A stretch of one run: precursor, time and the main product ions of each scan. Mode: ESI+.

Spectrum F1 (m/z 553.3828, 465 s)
M/Z,rel_int
553.3837,100
551.3926,7
317.1761,1
551.0389,1

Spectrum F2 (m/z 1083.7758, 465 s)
M/Z,rel_int
1083.7759,100
226.9499,3
663.4630,3
1080.6726,3
270.9858,2
585.3950,2
449.1884,2
53.0056,2
265.9664,2
701.4866,2

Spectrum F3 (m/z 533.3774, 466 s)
M/Z,rel_int
533.3730,100
531.3572,25
339.2939,12
365.1279,12
234.1757,12
255.1461,12
476.3561,11
515.3708,11
179.1097,11
237.0998,11

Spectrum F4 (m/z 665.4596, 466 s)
M/Z,rel_int
663.4730,100
665.4607,89
662.4639,32
662.4751,28
507.3645,26
195.0934,24
211.0979,22
379.2014,21
409.2189,21
465.3539,19

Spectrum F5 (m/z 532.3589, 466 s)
M/Z,rel_int
532.3588,100
529.3865,3
278.1524,3
277.1399,2
530.3464,2
180.1066,2
530.3920,2
251.1293,2
188.1056,2
166.0795,1

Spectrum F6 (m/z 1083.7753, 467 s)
M/Z,rel_int
1083.7787,100
203.0723,3
1079.7020,3
505.3317,3
591.4364,3
1081.7335,3
389.1869,3
1082.2600,3
273.8117,2
1081.6892,2

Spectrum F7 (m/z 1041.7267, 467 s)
M/Z,rel_int
1041.7289,100
226.9535,12
362.9223,10
1039.6888,10
589.4162,8
430.9076,8
317.1673,7
647.4333,6
235.1314,6
599.3661,6

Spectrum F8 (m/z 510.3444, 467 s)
M/Z,rel_int
510.3464,100
507.3509,7
468.3593,5
135.0860,3
287.1680,3
508.3609,3
487.7816,2
226.9481,2
255.1114,2
167.1061,2

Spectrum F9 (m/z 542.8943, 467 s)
M/Z,rel_int
510.3481,100
510.8490,48
289.1444,25
173.1534,22
377.3030,21
474.3600,17
428.2906,17
261.1415,17
221.1100,16
117.0858,15

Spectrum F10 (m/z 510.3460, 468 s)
M/Z,rel_int
510.3455,100
467.3524,11
468.3525,4
469.3509,3
507.3523,2
508.3846,2
508.3489,2
149.1455,2
169.0885,2
490.3716,2

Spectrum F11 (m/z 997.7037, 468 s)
M/Z,rel_int
997.7032,100
533.3842,16
534.3936,6
265.9686,5
995.7207,5
233.1140,5
535.3892,4
489.3512,4
362.9240,4
158.9614,4

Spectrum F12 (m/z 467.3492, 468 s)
M/Z,rel_int
467.3511,100
465.3437,14
107.0928,8
128.9543,8
293.2720,7
290.1950,7
265.9589,7
143.0460,6
154.9908,6
451.5180,6

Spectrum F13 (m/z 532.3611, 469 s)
M/Z,rel_int
532.3608,100
277.1404,30
251.1256,28
489.3305,15
529.3834,15
530.3790,15
249.1076,11
467.3759,11
495.3060,10
326.3122,9

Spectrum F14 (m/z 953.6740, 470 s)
M/Z,rel_int
953.6741,100
489.3569,40
233.1155,34
234.1170,8
490.3596,7
951.6234,6
951.6693,5
226.9623,5
477.3539,4
949.6861,3

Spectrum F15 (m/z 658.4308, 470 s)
M/Z,rel_int
658.4274,100
292.1560,33
598.4027,31
228.1369,26
401.2397,22
247.1497,21
314.1333,21
173.1375,19
374.1598,18
405.2323,18

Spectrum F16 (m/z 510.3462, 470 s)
M/Z,rel_int
510.3451,100
467.3531,41
507.3719,16
306.8001,9
114.0674,8
193.1874,8
233.1698,8
109.1044,8
207.0700,7
318.7968,7

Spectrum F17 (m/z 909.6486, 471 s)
M/Z,rel_int
909.6498,100
613.4174,4
906.6498,4
191.1123,3
905.6248,3
907.6419,3
614.4268,3
905.5757,3
226.9539,3
265.9624,2

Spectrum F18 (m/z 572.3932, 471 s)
M/Z,rel_int
572.3937,100
248.1282,56
202.1209,51
460.2611,44
400.2464,29
220.1280,23
175.1124,23
288.1216,21
267.1426,21
461.2629,20

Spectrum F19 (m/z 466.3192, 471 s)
M/Z,rel_int
466.3190,100
261.1107,11
139.0827,10
311.3130,10
207.1362,9
427.3076,9
195.1389,8
426.3586,8
308.1530,8
127.0690,8

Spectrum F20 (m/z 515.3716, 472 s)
M/Z,rel_int
233.1144,100
261.1454,61
515.3738,27
263.1193,20
235.1232,14
513.4240,14
234.1206,13
512.6930,13
294.9564,11
513.3502,11

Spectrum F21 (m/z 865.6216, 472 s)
M/Z,rel_int
865.6236,100
863.5792,4
861.5536,3
863.5037,3
749.5298,3
862.5215,3
862.6154,3
569.3479,2
861.6069,2
185.1338,2

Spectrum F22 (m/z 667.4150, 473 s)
M/Z,rel_int
599.4308,100
665.4902,35
600.4330,30
664.4835,18
621.4113,14
409.2560,13
663.4779,11
648.4400,9
407.2368,8
205.1296,7

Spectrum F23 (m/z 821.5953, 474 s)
M/Z,rel_int
821.5961,100
819.5760,11
817.5610,4
365.1301,3
800.8871,3
294.6930,2
818.5394,2
333.1754,2
153.0853,2
519.4543,2

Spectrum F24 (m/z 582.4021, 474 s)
M/Z,rel_int
582.4032,100
579.4203,3
515.3765,3
580.4141,2
517.3752,2
261.1409,2
211.0918,1
568.0200,1
217.1612,1
480.7793,1

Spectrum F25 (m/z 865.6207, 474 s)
M/Z,rel_int
865.6185,100
863.5567,22
861.5934,14
569.3278,8
863.7367,7
801.5625,7
515.3700,7
719.5400,7
477.3471,7
848.8937,7

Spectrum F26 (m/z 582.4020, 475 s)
M/Z,rel_int
582.4030,100
579.4135,2
517.3841,2
518.3732,2
443.3097,1
158.9641,1
578.5607,1
580.4129,1
524.1873,1
545.8489,1

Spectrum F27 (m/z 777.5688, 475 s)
M/Z,rel_int
777.5702,100
775.5253,6
297.6977,2
333.1718,2
163.0235,2
773.5029,2
120.9445,2
726.8339,2
520.3384,2
463.5535,2

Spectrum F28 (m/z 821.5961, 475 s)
M/Z,rel_int
821.5911,100
818.5458,11
819.5717,11
365.1346,9
817.5322,8
563.3051,7
553.3399,7
477.3499,7
733.8088,6
688.4446,6

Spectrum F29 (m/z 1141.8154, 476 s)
M/Z,rel_int
1141.8096,100
226.9499,8
362.9256,4
217.0763,4
233.1246,3
590.4138,3
1138.7114,3
603.4219,3
1137.7947,3
337.7713,3

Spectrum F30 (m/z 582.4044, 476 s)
M/Z,rel_int
582.4041,100
517.3839,1
580.4311,1
525.3454,1
199.1470,1

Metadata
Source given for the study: Homo sapiens
Mass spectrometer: maXis
Study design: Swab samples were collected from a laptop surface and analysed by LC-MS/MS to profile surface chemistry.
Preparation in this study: Swabs of laptop surface extracted and analysed by LC-MS/MS on a Bruker maXis instrument.
Sample: setting: laptop surface; material: laptop surface swab
Data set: laptop v3
Accession: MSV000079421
